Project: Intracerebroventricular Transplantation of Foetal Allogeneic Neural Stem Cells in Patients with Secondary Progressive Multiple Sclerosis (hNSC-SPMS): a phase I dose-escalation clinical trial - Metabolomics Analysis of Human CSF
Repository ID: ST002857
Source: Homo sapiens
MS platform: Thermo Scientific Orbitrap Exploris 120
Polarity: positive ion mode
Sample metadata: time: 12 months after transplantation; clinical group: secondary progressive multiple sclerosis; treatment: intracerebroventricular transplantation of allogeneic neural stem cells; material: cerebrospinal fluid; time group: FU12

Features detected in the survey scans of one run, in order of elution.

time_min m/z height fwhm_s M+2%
2.81 124.087 6.0e5 1 -
2.81 113.071 5.3e5 1 -
2.81 83.060 4.0e5 1 -
2.81 87.092 3.0e5 1 -
2.81 763.084 1.8e5 1 -
2.81 339.158 1.0e5 2 -
2.81 567.062 7.8e4 1 -
2.82 711.128 1.1e5 1 33
2.82 483.409 1.1e5 2 -
2.82 570.458 9.7e4 1 -
2.82 380.277 7.0e4 1 -
2.82 835.667 5.7e4 3 -
2.82 725.144 4.4e4 3 -
2.82 526.432 2.6e5 2 -
2.82 540.124 2.3e5 1 -
2.82 505.087 2.1e5 1 -
2.82 879.285 9.0e4 2 -
2.82 695.097 5.2e4 3 -
2.82 839.178 4.4e4 2 -
2.83 140.068 3.3e5 4 -
2.83 635.130 2.2e5 3 30
2.83 716.230 1.8e5 2 43
2.83 225.043 1.3e5 1 -
2.83 713.107 1.2e5 1 46
2.83 451.339 7.7e4 1 -
2.83 760.823 4.9e4 2 -
2.83 863.199 4.5e4 2 -
2.83 905.080 1.8e5 2 73
2.83 239.237 1.7e5 2 -
2.83 353.266 1.4e5 2 -
2.83 234.132 1.2e5 2 -
2.83 795.575 1.2e5 3 -
2.83 723.183 1.0e5 3 -
2.83 809.084 8.6e4 2 -
2.83 271.227 6.2e4 2 -
2.83 223.988 4.8e4 7 -
2.84 457.293 1.5e5 2 -
2.84 488.873 8.9e4 4 -
2.84 906.826 5.6e4 2 -
2.84 845.114 5.4e4 1 -
2.84 917.153 5.2e4 2 51
2.84 425.287 6.1e5 1 -
2.84 124.087 6.0e5 1 -
2.84 113.071 4.6e5 1 -
2.84 83.060 4.4e5 2 -
2.84 785.147 3.9e5 2 48
2.84 482.405 3.6e5 3 -
2.84 768.118 1.2e5 2 93
2.84 575.126 4.6e4 1 -
2.84 702.214 2.1e5 3 38
2.84 350.326 1.8e5 1 -
2.84 105.954 1.5e5 4 -
2.84 727.123 1.3e5 2 -
2.84 781.189 1.1e5 2 41
2.84 311.256 1.1e5 1 -
2.84 780.191 7.7e4 1 -
2.84 744.852 5.2e4 7 -
2.84 789.144 5.2e4 2 -
2.85 145.985 6.8e5 2 -
2.85 438.379 4.0e5 3 -
2.85 247.167 3.8e5 1 -
2.85 377.326 1.4e5 2 -
2.85 876.268 9.3e4 2 -
2.85 877.268 8.6e4 2 -
2.85 394.353 4.3e5 2 -
2.86 308.026 3.4e5 3 -
2.87 446.120 7.1e5 2 -
2.87 177.040 6.4e5 2 -
2.87 543.103 6.2e5 2 -
2.87 73.046 5.8e5 2 -
2.87 315.093 5.2e5 2 -
2.87 545.109 4.6e5 2 -
2.87 322.078 4.4e5 2 -
2.87 546.105 3.5e5 2 -
2.87 264.090 2.4e5 2 -
2.87 169.052 2.0e5 2 -
2.87 415.037 1.5e5 2 -
2.87 298.082 5.5e5 2 -
2.87 568.192 4.6e5 2 -
2.87 617.091 4.5e5 2 -
2.87 168.055 3.9e5 2 -
2.87 249.058 2.0e5 3 -
2.87 150.044 1.9e5 2 -
2.87 472.902 1.7e5 20 -
2.88 299.079 3.7e5 2 -
2.88 634.876 2.6e5 15 -
2.88 147.064 2.1e5 2 -
2.88 147.066 1.8e5 2 -
2.88 541.143 5.1e5 2 -
2.88 225.043 2.3e5 3 -
2.88 282.051 2.0e5 2 -
2.88 523.097 2.7e5 2 -
2.89 709.149 5.7e5 2 34
2.89 540.125 4.5e5 2 -
2.89 711.128 3.2e5 1 -
2.89 540.890 2.3e5 2 -
2.89 876.570 2.2e5 2 -
2.89 105.954 2.1e5 1 -
2.89 542.121 1.9e5 1 -
2.89 845.113 6.8e5 1 60
2.89 707.170 4.2e5 1 -
2.89 852.251 3.9e5 1 -
2.89 727.123 3.2e5 1 -
2.89 917.153 3.2e5 1 -
2.89 451.340 2.8e5 1 -
2.89 227.955 2.1e5 9 -
2.89 810.593 1.6e5 1 -
2.89 357.147 1.4e5 1 -
2.89 795.576 1.3e5 1 -
2.89 457.293 1.3e5 1 -
2.90 140.068 3.6e5 2 -
2.90 919.152 1.9e5 1 -
2.90 784.574 6.6e4 12 -
2.90 223.988 4.6e4 9 -
2.91 358.244 1.6e5 2 -
2.91 770.851 1.5e5 3 -
2.91 770.438 4.6e4 2 -
2.91 811.669 4.4e4 14 -
2.91 683.544 3.1e5 1 -
2.91 421.254 2.9e5 1 -
2.91 239.237 1.9e5 2 -
2.92 124.087 4.7e5 1 -
2.92 113.071 4.4e5 1 -
2.92 83.060 2.9e5 1 -
2.92 234.132 1.2e5 2 -
2.92 906.827 5.2e4 2 -
2.92 358.746 7.2e4 2 -
2.92 254.645 5.2e4 2 -
2.92 188.000 4.4e4 2 -
2.93 140.068 3.2e5 2 -
2.93 785.147 5.9e5 1 48
2.93 727.123 3.0e5 1 42
2.93 447.100 1.6e5 2 19
2.93 651.125 6.2e4 2 -
2.93 652.126 4.4e4 1 -
2.93 145.985 6.3e5 1 -
2.93 355.070 4.4e5 2 19
2.93 669.156 3.5e5 2 35
2.93 411.094 2.3e5 14 -
2.93 635.130 2.2e5 2 31
2.93 248.059 1.3e5 2 -
2.93 781.188 9.1e4 4 -
2.93 782.189 8.8e4 2 -
2.93 322.078 8.0e4 2 -
2.93 780.191 7.7e4 1 -
2.93 373.081 5.9e4 2 -
2.93 427.220 5.4e4 22 -
2.93 430.089 5.0e4 2 -
2.94 355.282 2.1e5 2 -
2.94 731.131 1.7e5 1 43
2.94 732.225 1.7e5 1 37
2.94 329.160 1.1e5 13 -
2.94 83.060 9.6e4 1 -
2.94 69.045 8.5e4 1 -
2.94 581.114 6.0e4 5 -
2.94 630.175 5.4e4 2 -
2.94 857.185 5.3e4 8 -
2.94 730.210 5.2e4 1 -
2.94 480.157 2.5e5 12 22
2.94 582.208 2.1e5 4 40
2.94 912.198 1.2e5 2 61
2.94 389.112 6.1e4 6 -
2.94 100.076 6.0e4 7 -
2.94 918.543 5.2e4 5 -
2.95 799.162 4.9e5 2 44
2.95 123.964 4.5e5 18 -
2.95 575.106 1.7e5 6 39
2.95 404.236 1.4e5 17 -
2.95 488.109 1.3e5 8 -
2.95 145.979 1.2e5 19 -
2.95 213.142 8.0e4 22 -
2.95 383.204 7.0e4 22 -
2.95 944.558 5.5e4 8 -
2.95 667.177 5.2e4 5 -
2.95 630.193 4.9e4 6 -
2.95 248.170 4.4e4 19 -
2.95 121.966 7.1e5 19 -
2.95 103.956 3.9e5 8 -
2.95 702.214 2.5e5 7 43
2.95 794.207 2.1e5 2 58
2.95 184.986 7.2e4 7 -
2.95 100.112 6.6e4 21 -
2.95 298.347 5.0e4 5 -
2.95 797.590 4.6e4 6 -
2.96 80.050 6.5e5 22 -
2.96 105.954 1.7e5 7 -
2.96 376.319 1.1e5 3 -
2.96 438.287 5.0e4 1 -
2.96 486.113 7.4e5 16 -
2.96 840.158 2.0e5 2 47
2.96 811.602 4.6e4 4 -
2.97 487.109 4.8e5 8 -
2.97 845.113 1.6e5 2 70
2.97 338.342 9.2e4 4 -
2.97 723.361 6.6e4 6 -
2.97 813.620 5.9e4 5 -
2.97 474.940 5.2e4 6 -
2.97 291.193 4.2e4 6 -
2.97 85.076 7.6e5 2 -
2.97 619.099 7.0e5 2 34
